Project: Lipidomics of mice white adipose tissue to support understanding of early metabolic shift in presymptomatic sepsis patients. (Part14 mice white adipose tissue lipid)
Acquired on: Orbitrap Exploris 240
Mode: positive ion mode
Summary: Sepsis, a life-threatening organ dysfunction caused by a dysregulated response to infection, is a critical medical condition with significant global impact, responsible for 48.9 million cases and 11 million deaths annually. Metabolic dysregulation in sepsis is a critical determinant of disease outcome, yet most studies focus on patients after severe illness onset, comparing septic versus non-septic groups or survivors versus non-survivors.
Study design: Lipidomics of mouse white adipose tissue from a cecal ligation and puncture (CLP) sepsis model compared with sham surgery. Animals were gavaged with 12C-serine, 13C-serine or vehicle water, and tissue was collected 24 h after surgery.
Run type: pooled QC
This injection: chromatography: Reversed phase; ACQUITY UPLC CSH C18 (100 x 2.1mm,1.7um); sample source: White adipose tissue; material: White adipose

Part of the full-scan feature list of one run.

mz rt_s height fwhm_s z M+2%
301.058 122 3.2e6 4 - -
227.040 122 2.2e6 5 - -
300.061 122 3.4e6 5 - -
207.033 122 2.7e6 5 - -
569.193 122 2.4e6 6 - -
250.038 122 2.3e6 5 - -
577.104 123 6.1e6 7 - -
518.368 123 3.6e6 4 - -
226.042 123 2.5e6 6 - -
568.191 124 3.6e6 7 - -
523.324 124 2.0e6 2 - -
239.103 124 6.6e5 6 - -
523.097 126 3.1e6 4 1 27
616.142 126 2.1e6 5 1 -
541.122 126 9.9e5 6 - -
614.143 127 5.5e6 6 - -
597.116 127 3.2e6 5 1 42
528.426 127 2.4e6 3 1 -
480.157 127 1.3e6 6 - -
201.112 127 1.1e6 5 - -
477.318 127 8.7e5 3 - -
472.363 127 1.5e6 5 1 -
500.395 127 1.0e6 3 - -
240.096 127 9.2e5 49 - -
690.141 129 1.6e6 4 - -
691.141 129 1.1e6 3 1 37
632.151 129 9.8e5 3 1 39
580.106 129 6.1e5 5 - -
327.289 129 5.9e5 7 - -
714.473 130 1.6e6 4 1 14
683.543 130 9.8e5 3 - -
798.425 130 6.3e5 5 1 -
524.371 130 5.8e5 8 1 -
415.237 131 4.8e6 6 1 3
515.396 131 3.0e6 3 2 -
685.577 131 2.8e6 5 - -
713.512 131 2.5e6 4 1 11
313.274 131 2.0e6 4 1 -
331.284 131 1.4e6 4 1 -
735.485 131 1.1e6 4 1 56
685.521 131 1.0e6 4 - -
762.505 131 9.3e5 3 1 -
669.156 131 7.5e5 5 1 52
1037.772 131 7.4e5 3 1 -
797.475 131 6.6e5 5 1 -
371.240 131 5.8e5 6 1 -
712.515 131 5.5e5 5 - -
399.259 131 5.5e5 5 1 -
447.099 131 5.6e6 5 1 25
707.503 131 3.2e6 6 1 14
690.533 131 2.8e6 6 - -
429.089 131 2.1e6 5 - -
712.590 131 9.4e5 5 1 -
373.081 131 9.0e5 8 - -
630.172 131 7.8e5 6 1 -
241.074 131 7.6e5 4 - -
706.506 131 6.7e5 6 - -
717.546 132 1.6e6 5 1 10
483.225 132 7.7e5 6 - -
533.280 133 7.4e5 4 1 -
597.116 133 3.1e6 4 1 -
615.143 133 3.1e6 4 - -
472.363 133 1.9e6 4 1 -
528.427 133 1.1e6 4 1 -
201.112 133 9.9e5 4 - -
228.196 134 1.6e6 4 - -
408.308 134 1.1e6 3 1 -
459.415 134 9.1e5 4 1 -
617.142 134 7.4e5 5 1 -
448.185 135 5.0e6 4 1 22
476.216 135 3.9e6 4 1 23
505.087 135 2.8e6 10 1 34
375.096 135 1.6e6 5 1 -
431.159 135 9.7e5 5 1 -
431.384 135 9.2e5 4 1 -
778.673 135 6.6e5 3 - -
490.232 135 7.1e5 4 1 -
388.394 135 6.2e5 49 1 -
595.137 136 5.5e5 6 1 27
732.188 137 8.1e5 5 1 48
711.070 137 5.5e5 4 1 53
568.155 137 4.1e6 4 1 32
718.172 137 2.2e6 3 1 51
561.053 137 1.2e6 4 1 40
582.171 137 1.0e6 4 1 20
545.079 137 7.6e5 5 1 -
658.206 137 5.4e5 3 1 38
521.117 138 7.4e5 4 - -
224.128 139 9.3e5 41 - -
445.120 139 2.8e6 5 - -
494.173 139 9.7e5 3 1 22
447.118 139 6.8e5 5 1 -
900.499 140 6.6e5 3 1 -
732.225 141 8.4e5 3 1 38
463.131 142 3.1e6 6 1 -
480.157 142 2.7e6 5 1 25
424.415 142 2.0e6 4 1 -
547.083 142 1.4e6 3 1 28
687.166 142 7.9e5 4 1 48
760.256 142 7.2e5 7 1 48
415.037 142 6.3e5 10 1 -
704.193 142 4.8e6 4 1 51
669.156 142 8.0e5 5 1 50
630.172 142 5.6e5 5 1 41
943.715 143 1.1e6 4 1 18
449.152 144 2.6e6 3 1 -
214.918 144 2.3e6 3 - -
466.426 144 1.9e6 4 1 -
683.387 144 1.9e6 4 1 24
394.217 144 1.7e6 5 1 -
465.126 144 1.4e6 5 1 51
210.110 144 1.3e6 4 1 -
984.609 144 1.2e6 4 1 28
750.374 144 1.2e6 4 1 25
371.240 144 1.1e6 5 1 -
232.928 144 1.0e6 3 - -
255.944 144 9.6e5 4 - -
387.182 144 9.6e5 5 1 -
451.185 144 9.3e5 3 1 -
319.194 144 9.2e5 4 1 -
667.409 144 7.9e5 3 1 -
699.360 144 7.9e5 3 1 61
758.409 144 7.5e5 3 1 -
530.191 144 7.2e5 3 1 -
597.116 144 3.3e6 5 1 34
579.106 144 1.8e6 6 1 37
764.426 144 1.3e6 4 1 10
337.167 144 7.3e5 5 1 42
969.731 144 7.0e5 4 1 25
750.107 145 5.6e5 4 1 73
718.172 146 2.3e6 4 1 40
424.282 146 1.8e6 3 1 -
408.308 146 1.6e6 3 1 -
250.178 146 1.2e6 3 - -
655.104 146 9.5e5 4 1 43
241.074 146 6.5e5 3 - -
711.070 146 6.4e5 4 1 45
221.175 146 6.2e5 3 - -
299.062 146 2.5e6 5 - -
357.049 146 1.7e6 5 1 14
228.196 146 1.3e6 4 1 -
746.203 146 9.5e5 4 1 47
433.084 146 7.3e5 4 1 -
359.028 146 7.2e5 5 1 23
489.146 146 6.4e5 4 1 26
281.051 146 6.3e5 5 1 11
732.188 146 5.7e5 4 1 46
582.207 147 6.4e6 5 1 34
596.223 147 2.0e6 5 1 42
431.384 147 1.1e6 4 1 -
559.131 147 1.0e6 5 1 35
459.416 147 7.5e5 4 1 -
610.239 147 5.5e5 4 1 37
575.105 148 9.5e5 5 1 35
484.436 148 1.4e6 4 1 -
704.192 150 2.2e6 7 - -
421.195 152 5.5e5 4 1 -
642.174 153 6.5e5 5 1 42
614.143 154 3.5e6 5 1 40
597.116 154 2.7e6 5 1 42
534.356 154 6.7e5 5 1 -
447.099 156 6.0e6 5 1 25
469.081 156 4.5e6 4 1 25
429.089 156 4.2e6 5 1 24
464.126 156 3.0e6 5 1 25
547.402 156 1.7e6 5 1 9
485.055 156 1.4e6 4 1 33
474.313 156 8.9e5 4 1 -
431.068 157 8.3e5 7 1 25
519.139 159 2.8e6 5 1 31
410.399 159 2.0e6 4 1 4
705.193 160 9.5e5 7 1 35
690.141 161 1.9e6 5 1 43
328.321 161 1.0e6 4 1 -
456.405 163 1.2e6 6 1 5
530.376 165 9.0e5 5 1 8
499.376 167 1.0e6 5 1 8
582.208 168 2.6e6 5 1 34
519.139 168 2.5e6 6 1 31
559.131 168 6.8e5 5 1 30
575.105 168 5.9e5 5 1 36
614.143 171 1.2e6 3 1 41
704.192 171 1.1e6 5 - -
688.161 172 8.5e5 3 1 -
705.193 172 8.2e5 5 1 -
764.159 172 6.6e5 3 - -
642.210 174 5.6e6 8 - -
449.115 175 2.4e6 6 - -
297.083 175 6.9e6 6 - -
281.052 175 5.1e6 5 - -
227.022 175 4.9e6 6 - -
375.095 175 4.8e6 5 - -
268.978 175 4.3e6 5 - -
655.207 175 3.3e6 6 - -
227.449 175 3.1e6 6 - -
359.028 176 4.9e6 5 - -
248.059 176 4.4e6 5 - -
577.125 176 3.6e6 5 - -
308.026 176 3.3e6 5 - -
227.039 176 2.8e6 5 - -
